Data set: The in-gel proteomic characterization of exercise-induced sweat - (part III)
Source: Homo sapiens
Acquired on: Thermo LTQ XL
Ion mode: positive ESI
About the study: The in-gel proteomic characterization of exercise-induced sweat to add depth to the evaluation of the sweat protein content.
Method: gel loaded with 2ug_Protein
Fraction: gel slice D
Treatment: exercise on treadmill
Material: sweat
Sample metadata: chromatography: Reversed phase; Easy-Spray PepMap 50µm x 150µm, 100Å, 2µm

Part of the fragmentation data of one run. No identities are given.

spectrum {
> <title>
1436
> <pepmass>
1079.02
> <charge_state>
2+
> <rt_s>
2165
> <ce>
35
         m/z    Intensity
=========================
      851.47           22
      893.34           28
      931.82           23
      946.50           60
      947.50           26
      963.99           73
      964.65          612
      988.96           22
      998.01           31
     1007.38           31
     1032.87           29
     1041.47           61
     1052.14           21
     1056.83           21
     1058.08           23
     1060.74          102
     1061.47          164
     1062.36           29
     1063.69           44
     1175.51          140
     1176.50          103
     1193.45          999
     1264.69           33
     1453.72           23
     1662.79           21
     1680.76          125
     1880.84           42
}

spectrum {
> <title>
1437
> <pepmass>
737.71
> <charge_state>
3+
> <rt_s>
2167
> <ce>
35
         m/z    Intensity
=========================
      316.19          305
      403.28          370
      429.10          310
      464.39          437
      547.12          259
      560.55          295
      579.43          559
      663.43          398
      664.37          263
      678.39          498
      710.73          457
      711.50          675
      719.75          417
      720.63          793
      725.75          263
      726.60          623
      766.72          437
      791.46          420
      806.52          744
      839.75          240
      848.78          290
      854.42          589
      878.37          354
      897.45          332
      905.04          422
      905.78          505
      934.69          999
      962.29          272
      989.18          358
      991.55          285
     1012.46          250
     1024.73          503
     1033.09          441
     1033.75          615
     1047.68          497
     1160.65          710
}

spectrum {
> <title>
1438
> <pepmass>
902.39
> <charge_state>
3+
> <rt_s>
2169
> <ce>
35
         m/z    Intensity
=========================
      637.42          222
      683.38          152
      694.44          320
      733.42          152
      751.37          684
      825.41          188
      838.88          223
      861.40          153
      866.59          191
      868.79          167
      870.77          178
      871.63          322
      874.70          177
      875.45          150
      877.77          279
      878.61          214
      879.55          190
      880.30          218
      881.07          174
      883.61          853
      884.59          999
      887.14          248
      888.36          183
      890.42          270
      892.81          221
      959.84          182
      969.09          322
      978.15          165
     1002.74          177
     1006.44          241
     1011.99          223
     1122.18          152
     1137.01          213
     1165.58          188
     1194.07          170
     1222.58          199
}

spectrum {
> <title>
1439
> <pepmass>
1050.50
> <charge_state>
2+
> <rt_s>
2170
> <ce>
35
         m/z    Intensity
=========================
      802.49           49
      875.39           26
      889.46          100
      890.48           58
      893.45           79
      907.45          953
      908.45           25
      931.91           89
      950.80           23
      988.62           41
      989.62           80
      997.06           29
     1005.51           56
     1006.49           55
     1007.29           44
     1014.86           29
     1015.99           22
     1019.93           54
     1021.55           36
     1023.71           32
     1028.74           37
     1029.54           22
     1032.44          230
     1033.30          188
     1094.50           48
     1157.87           24
     1175.44          199
     1176.57          135
     1192.95           76
     1193.56          999
     1194.43           98
     1207.41           59
     1278.23           23
     1680.53          123
     1767.86           28
     1880.95           26
}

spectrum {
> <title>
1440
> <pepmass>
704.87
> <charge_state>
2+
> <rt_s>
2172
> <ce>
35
         m/z    Intensity
=========================
      493.23           80
      505.49           71
      527.34           95
      543.10           71
      559.39           67
      591.51           78
      598.50           68
      610.15           72
      612.41           83
      617.25           89
      618.40           64
      640.68           90
      666.90           72
      668.36          295
      669.30          199
      670.32          135
      671.78           83
      673.26           77
      674.43           72
      676.58           79
      677.26           68
      682.70          120
      685.12           98
      686.44          999
      687.37          532
      688.65           61
      689.53          185
      691.49           77
      694.82          165
      695.57          432
      723.48           70
      781.43          282
      831.58           72
      944.57          322
     1045.40          166
     1158.57          120
}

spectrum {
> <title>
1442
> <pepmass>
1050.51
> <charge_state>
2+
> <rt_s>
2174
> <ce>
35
         m/z    Intensity
=========================
      802.30           48
      840.26           26
      841.27           27
      889.46           71
      890.54           54
      907.48          996
      922.92           32
      931.64           66
      940.96           32
      975.14           25
      977.15           30
      986.79           27
      989.28           97
      997.87           89
     1006.53           47
     1007.52           24
     1010.10           26
     1018.86           29
     1019.94           54
     1020.83           25
     1026.70           37
     1028.78           48
     1029.57           32
     1032.62          287
     1033.55          136
     1038.66           23
     1093.50           26
     1094.64           29
     1175.51          240
     1176.59          166
     1193.50          999
     1194.57           43
     1207.84           24
     1349.93           28
     1581.78           24
     1680.63          135
}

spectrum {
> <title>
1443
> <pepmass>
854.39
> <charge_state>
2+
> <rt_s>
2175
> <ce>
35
         m/z    Intensity
=========================
      540.39           86
      553.38          126
      558.23          239
      610.50          243
      645.37          128
      690.45          102
      697.47          589
      698.43           86
      714.34          100
      725.68          232
      732.49          187
      777.55          161
      782.51          292
      789.58          104
      809.67           92
      818.40           91
      827.46          121
      830.31           98
      831.81          131
      834.89          124
      835.81          451
      836.61          999
      841.68           93
      844.44          324
      901.47          212
      958.61          612
      993.54          177
     1045.56          486
     1046.63           99
     1080.53          152
     1096.85          108
     1110.53          107
     1132.62          815
     1133.69          138
     1279.69          142
     1393.72          122
}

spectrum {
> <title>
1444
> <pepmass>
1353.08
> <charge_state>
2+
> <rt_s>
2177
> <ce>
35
         m/z    Intensity
=========================
      637.33          146
      665.49          242
      694.46          219
      751.40          852
      752.50          209
      864.53          227
      915.55          153
      951.56          419
     1038.55          530
     1039.66          149
     1109.64          306
     1122.31          389
     1173.39          184
     1196.04          239
     1196.77          408
     1197.76          134
     1287.85          143
     1296.44          151
     1335.53          999
     1400.93          140
     1491.65          134
     1492.72          127
     1514.79          332
     1515.87          179
     1602.95          125
     1658.86          205
     1715.95          325
     1716.77          187
     1736.68          182
     1754.79          191
     1772.94          911
     1773.91          368
     1935.80          311
     1936.95          581
     1937.99          188
     1954.76          205
}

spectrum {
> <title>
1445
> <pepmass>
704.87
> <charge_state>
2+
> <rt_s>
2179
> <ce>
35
         m/z    Intensity
=========================
      233.94           88
      346.16           84
      404.45          109
      447.14          208
      465.24          179
      505.44          251
      571.14          171
      591.28          121
      592.35          234
      610.30          238
      628.21          181
      668.36          737
      669.34          226
      670.30          166
      677.42          115
      682.57           94
      686.61          685
      687.46          684
      688.60          176
      690.91          141
      695.87          855
      696.52          116
      723.35          178
      741.40          171
      781.52          999
      782.52          103
      886.55           87
      944.52          795
      945.57          195
      969.20           89
      987.27           88
     1045.07          152
     1045.68          441
     1062.15           86
     1157.61           89
     1158.71          304
}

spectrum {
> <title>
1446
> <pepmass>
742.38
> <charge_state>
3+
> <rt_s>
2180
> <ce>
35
         m/z    Intensity
=========================
      432.38          102
      561.45           77
      566.49           96
      595.41           85
      632.36          104
      667.66           72
      675.42          310
      676.52          102
      677.41          142
      681.50          110
      684.09           75
      686.29           73
      687.48           89
      694.48          122
      695.47          115
      706.16          126
      707.33          107
      710.90          131
      713.26          202
      720.54           79
      723.51          453
      724.46          999
      725.45          119
      726.30          127
      727.42           75
      729.55          114
      732.78          257
      788.48          297
      789.46          169
      791.45           77
      808.47           82
      926.24           71
      981.65           89
     1001.78           80
     1050.53          128
     1307.85           71
}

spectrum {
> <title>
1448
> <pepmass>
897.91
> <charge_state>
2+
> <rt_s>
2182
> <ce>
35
         m/z    Intensity
=========================
      447.34          222
      633.38          125
      690.45          356
      759.48           47
      760.45           24
      774.36           70
      777.47          999
      778.42           48
      792.43           24
      824.46           25
      859.33           28
      868.84           34
      869.54           47
      870.71           33
      871.63           33
      872.58           66
      873.56           45
      880.12          291
      884.21           38
      887.35           51
      890.50           31
      982.42           62
      990.47           35
     1000.42          412
     1003.63          110
     1018.46          179
     1069.44           44
     1087.48          114
     1105.44           68
     1144.49           55
     1162.57           26
     1312.62           27
     1330.51          150
     1348.62          113
     1405.65           24
     1567.78           29
}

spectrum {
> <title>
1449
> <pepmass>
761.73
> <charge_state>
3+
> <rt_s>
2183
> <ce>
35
         m/z    Intensity
=========================
      596.76          228
      605.53          252
      639.19           86
      644.28          102
      652.93          141
      653.55          156
      661.84           89
      662.44           61
      741.35          126
      743.68           63
      744.62          189
      749.65           61
      750.28          797
      834.20           78
      846.56          101
      881.79           70
      890.43           60
      891.12           57
      938.76           57
      947.41          112
      956.18          109
      961.57          450
      962.58          142
      994.85           64
     1003.88          201
     1004.60           60
     1012.47          162
     1013.10          151
     1020.55           63
     1051.58          113
     1052.23           92
     1060.08          150
     1060.75          395
     1069.30          999
     1074.63          143
     1108.59           75
}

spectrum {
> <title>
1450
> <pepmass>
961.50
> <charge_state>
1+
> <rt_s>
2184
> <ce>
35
         m/z    Intensity
=========================
      343.25          151
      345.24          138
      413.25          200
      441.07          169
      458.27          167
      473.19          157
      504.31          267
      526.23          262
      553.33          115
      554.29          261
      570.35          169
      571.46          344
      572.30          337
      587.26          131
      588.71           92
      589.35          269
      609.31          119
      617.49          561
      639.35          127
      657.30          283
      667.26          500
      674.23          119
      683.45           94
      684.39          302
      685.22          787
      702.31          999
      770.34          136
      780.41          186
      797.27          131
      798.29          395
      815.35          330
      846.53          873
      860.56          191
      942.81          142
      943.63          312
      944.50          461
}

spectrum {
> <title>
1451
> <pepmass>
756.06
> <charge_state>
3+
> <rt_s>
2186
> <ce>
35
         m/z    Intensity
=========================
      587.36          141
      596.70          202
      617.48          130
      630.93          201
      639.20          261
      644.57          194
      653.21          151
      674.54          153
      711.06          230
      734.42          159
      737.44          250
      738.56          485
      741.18          312
      743.67          132
      744.42          999
      816.75          156
      846.61          222
      893.08          164
      900.92          180
      901.65          333
      938.71          249
      947.58          215
      960.94          250
      961.67          697
      962.64          265
      994.85          219
      995.68          188
     1003.43          175
     1004.16          172
     1011.67          183
     1020.52          295
     1051.38          163
     1060.57          274
     1074.70          163
     1108.53          156
     1109.76          148
}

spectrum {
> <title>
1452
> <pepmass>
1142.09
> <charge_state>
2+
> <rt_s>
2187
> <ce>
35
         m/z    Intensity
=========================
      617.67          168
      834.09          204
      846.61          364
      909.91          257
      910.63          195
      937.75          136
      938.81          262
      946.83          197
      947.44          165
      948.20          157
      956.12          169
      969.80          307
      978.67          171
      995.67          135
     1004.00          184
     1012.65          155
     1020.42          208
     1029.11          180
     1029.71          225
     1060.55          176
     1078.34          166
     1108.69          166
     1109.85          177
     1123.74          281
     1124.59          381
     1125.40          523
     1346.64          188
     1437.72          512
     1438.90          269
     1666.83          330
     1667.87          232
     1801.82          172
     1802.98          167
     1818.92          999
     1819.90          690
     1911.08          152
}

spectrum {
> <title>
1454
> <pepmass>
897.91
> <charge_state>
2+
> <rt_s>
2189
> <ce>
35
         m/z    Intensity
=========================
      447.31          200
      633.48          116
      690.47          389
      759.40           49
      760.46           24
      774.30           81
      775.56           33
      777.50          999
      778.45           39
      792.29           25
      830.51           23
      859.61           25
      866.81           32
      869.33           81
      871.28           46
      872.53           72
      873.64           46
      875.23           31
      879.47           35
      880.20          250
      884.00           34
      887.30           56
      890.64           25
      982.46           57
      990.44           36
     1000.44          404
     1003.66          120
     1018.38          159
     1069.51           46
     1087.46          117
     1105.40           83
     1144.47           53
     1162.53           32
     1330.58          156
     1348.54          129
     1567.71           27
}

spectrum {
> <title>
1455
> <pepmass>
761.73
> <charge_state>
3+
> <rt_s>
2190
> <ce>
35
         m/z    Intensity
=========================
      587.55          108
      596.38          170
      597.32           78
      605.56          206
      639.10          101
      653.17          222
      653.98           99
      661.92           88
      710.66          155
      719.33           98
      731.64           74
      741.42          148
      743.44          306
      744.45          389
      745.45           76
      749.01           91
      750.13          999
      834.17           75
      846.72          104
      881.64           87
      947.28          124
      956.28          111
      961.53          437
      962.41          103
      995.29           80
     1003.84          184
     1012.40          119
     1013.20           77
     1020.39           79
     1028.82           74
     1051.27           75
     1051.94          117
     1060.03           89
     1060.73          359
     1069.34          894
     1074.54          145
}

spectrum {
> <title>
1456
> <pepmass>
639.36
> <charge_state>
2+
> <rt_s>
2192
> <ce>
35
         m/z    Intensity
=========================
      338.25          115
      361.13          116
      439.35          359
      492.09          173
      510.55          394
      525.87          180
      540.07          140
      569.19          103
      573.42          128
      575.22          166
      581.37          141
      593.45          149
      595.33          181
      596.78          129
      599.29          132
      603.57          184
      607.76          138
      609.75          280
      611.03          115
      615.94           99
      620.40          634
      621.49          999
      622.32          451
      623.56          166
      626.70          270
      629.68          628
      630.68          428
      732.34          119
      745.43          146
      752.52          268
      768.51          142
      839.41          243
      865.76          152
      948.61          108
      980.65          194
     1093.75          166
}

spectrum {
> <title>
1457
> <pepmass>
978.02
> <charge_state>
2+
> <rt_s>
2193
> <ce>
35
         m/z    Intensity
=========================
      474.29          110
      587.41          105
      718.73           68
      750.46          156
      751.38           79
      849.80           79
      862.69          159
      863.78          139
      864.54          138
      865.25           72
      873.17          130
      906.84           75
      912.90          169
      913.58          424
      914.54          196
      921.56          999
      922.26          834
      928.91           84
      932.34           69
      933.60           83
      942.77           67
      947.23           97
      955.65           83
      956.34          126
      959.86          279
      960.73          650
      961.74          197
     1106.65          123
     1107.57           67
     1220.76           83
     1333.74           99
     1434.76           67
     1435.81           68
     1548.74           77
     1744.92          220
     1745.95          337
}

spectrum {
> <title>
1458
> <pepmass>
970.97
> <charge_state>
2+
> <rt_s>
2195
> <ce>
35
         m/z    Intensity
=========================
      566.34           94
      709.26          113
      710.32           87
      779.47           72
      821.22           80
      839.85          414
      840.80          222
      848.48          212
      849.15           93
      878.46          311
      879.57           65
      887.79           77
      891.09           88
      895.92          151
      896.59          283
      905.13          425
      924.01          114
      940.23           86
      950.30          116
      952.59           69
      953.98          244
      991.59          132
     1053.40           96
     1063.36          213
     1064.47           66
     1101.10          999
     1101.90          902
     1120.64          203
     1181.44          240
     1214.63           95
     1231.43           70
     1232.63          104
     1246.29          151
     1295.34           80
     1420.69          101
     1548.74           76
}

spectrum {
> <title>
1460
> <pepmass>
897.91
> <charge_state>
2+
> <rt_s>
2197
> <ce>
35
         m/z    Intensity
=========================
      447.27          186
      633.36          136
      690.36          360
      759.39           52
      774.30           66
      775.34           30
      777.40          999
      778.41           32
      792.33           29
      860.44           28
      869.34           69
      870.64           24
      871.32           43
      872.50           73
      873.57           40
      874.98           25
      875.89           25
      879.93          146
      880.58          104
      884.15           34
      887.37           49
      890.59           29
      982.46           50
      990.42           37
     1000.41          405
     1001.38           28
     1003.79          114
     1018.36          175
     1069.43           44
     1087.50          110
     1105.40           67
     1144.49           57
     1162.50           25
     1330.58          160
     1348.59           93
     1567.79           30
}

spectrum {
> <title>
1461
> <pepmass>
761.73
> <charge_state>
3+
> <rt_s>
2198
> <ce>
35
         m/z    Intensity
=========================
      373.30          111
      587.77          126
      596.65          473
      605.35          259
      630.83          155
      644.35          271
      646.37          125
      653.11          366
      653.94          111
      661.80          234
      711.17          106
      719.54          220
      741.35          187
      743.40          389
      744.41          541
      745.57          127
      746.92          117
      749.77          382
      750.45          999
      824.69          108
      833.90          117
      846.57          113
      890.85          152
      938.92          109
      947.28          149
      961.61          719
      962.62          139
     1004.17          241
     1012.67          268
     1029.33          143
     1051.69          244
     1060.38          727
     1061.14          115
     1069.07          789
     1069.73          499
     1074.45          216
}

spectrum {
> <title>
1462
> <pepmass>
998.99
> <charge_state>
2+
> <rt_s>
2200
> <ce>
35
         m/z    Intensity
=========================
      397.28          193
      484.28          959
      538.26          166
      556.14          142
      597.45          266
      669.26          173
      687.35          116
      725.50          325
      827.80          145
      854.44          608
      855.51          170
      877.90          179
      967.61          225
      972.63          148
      981.04          422
      981.77          532
     1081.64          246
     1108.49          135
     1125.57          311
     1126.62          203
     1143.57          223
     1195.72          387
     1196.74          176
     1310.68          999
     1311.76          420
     1400.66          150
     1423.80          633
     1424.81          243
     1478.62          172
     1495.69          433
     1496.75          381
     1513.73          522
     1514.70          283
     1552.91          141
     1583.79          122
     1600.68          172
}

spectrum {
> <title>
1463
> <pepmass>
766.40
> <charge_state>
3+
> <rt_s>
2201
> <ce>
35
         m/z    Intensity
=========================
      322.36          289
      539.75          190
      605.42          175
      622.41          145
      652.45          223
      701.45          200
      703.34          160
      710.09          202
      717.23          179
      722.15          305
      731.49          219
      734.88          262
      735.91          287
      739.64          229
      744.11          497
      744.96          225
      745.93          300
      748.21          849
      749.28          658
      751.16          260
      754.73          999
      755.90          150
      756.92          265
      757.68          280
      791.52          146
      855.75          226
      860.40          150
      912.19          154
      920.40          894
      921.16          353
      975.66          380
      976.90          277
     1003.35          151
     1012.81          149
     1028.10          143
     1069.16          172
}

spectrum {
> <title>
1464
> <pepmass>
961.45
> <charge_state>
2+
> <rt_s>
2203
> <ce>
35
         m/z    Intensity
=========================
      828.77           58
      846.50           21
      851.67           22
      860.65          999
      930.45           36
      943.63           35
      944.41           27
}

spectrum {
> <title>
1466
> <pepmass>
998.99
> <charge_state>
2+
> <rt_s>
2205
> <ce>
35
         m/z    Intensity
=========================
      397.23          186
      484.27          729
      485.33          114
      538.32          116
      556.18          169
      597.32          240
      669.33          115
      687.39          113
      725.33          349
      802.54          126
      854.42          590
      855.57          158
      878.20          230
      967.78          252
      972.77          196
      981.02          427
      981.85          510
     1081.52          227
     1125.62          220
     1126.68          175
     1143.54          130
     1195.69          366
     1196.66          148
     1272.57          103
     1293.74          108
     1310.67          999
     1311.70          372
     1400.50          103
     1423.73          591
     1424.87          253
     1478.59          155
     1495.74          535
     1496.76          270
     1513.76          396
     1514.84          229
     1600.73          143
}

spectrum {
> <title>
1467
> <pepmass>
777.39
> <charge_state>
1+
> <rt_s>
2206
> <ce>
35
         m/z    Intensity
=========================
      276.20           81
      372.88           31
      373.53           27
      388.26           54
      390.33           66
      429.14           30
      447.30          298
      540.32           29
      550.41           27
      558.34           45
      567.48           34
      568.34           50
      585.35           89
      586.43          141
      603.23           57
      630.33           41
      633.37          328
      642.51           45
      690.43           59
      697.49           35
      698.57           48
      715.42          146
      716.39           88
      720.05           29
      724.45           54
      731.54           35
      732.62           29
      733.48          108
      741.45          161
      742.40          208
      747.48           62
      754.38           34
      758.74          197
      759.53          999
      760.47          698
      767.72           65
}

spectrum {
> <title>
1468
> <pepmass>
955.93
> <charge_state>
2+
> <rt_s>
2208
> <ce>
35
         m/z    Intensity
=========================
      447.27          114
      633.59           38
      690.39          145
      777.49          414
      797.03           35
      880.89           73
      889.97          999
      890.73          101
      891.42           43
      909.26           73
      915.25           41
      923.09           79
      924.31          111
      928.67           47
      932.25           38
      933.29          113
      937.51          293
      938.41          337
      939.34           43
     1003.44           66
     1005.78           44
     1116.43          158
     1117.57           50
     1134.17           79
     1134.83           47
     1163.62           62
     1203.53           83
     1221.48           95
     1292.71           48
     1393.61           38
     1446.69           71
     1450.51           89
     1451.17           57
     1464.69          113
     1521.80           71
     1778.78          263
}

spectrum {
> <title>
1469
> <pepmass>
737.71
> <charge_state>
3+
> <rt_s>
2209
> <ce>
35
         m/z    Intensity
=========================
      316.03          249
      403.23          250
      429.24          409
      464.26          300
      529.04          162
      545.44          160
      546.31          166
      547.22          192
      579.35          818
      658.54          284
      660.52          163
      665.72          159
      670.48          208
      678.37          400
      707.67          180
      710.68          210
      711.60          166
      719.64          400
      720.60          975
      721.53          285
      726.63          395
      728.48          276
      729.28          266
      757.47          205
      806.45          798
      840.00          208
      854.42          285
      897.51          241
      927.71          613
      934.53          999
     1012.54          178
     1024.40          172
     1025.11          191
     1033.39          286
     1047.72          538
     1160.81          902
}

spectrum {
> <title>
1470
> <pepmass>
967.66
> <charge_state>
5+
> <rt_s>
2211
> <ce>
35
         m/z    Intensity
=========================
      844.08           43
      862.50           51
      870.38           43
      894.12           74
      904.16           45
      911.01           94
      911.65           64
      914.70           49
      918.54          132
      921.40           54
      922.37           77
      927.75          157
      932.52           43
      935.03           87
      936.31          130
      937.30           75
      938.30           75
      944.44           51
      945.73          168
      949.46          223
      950.31          242
      951.48           80
      952.71           81
      955.96           44
     1103.63           56
     1128.11           62
     1148.84           50
     1152.06          125
     1156.57          235
     1177.10           68
     1209.31           75
     1214.67          999
     1215.46          118
     1276.47           65
     1314.65           84
     1315.55           60
}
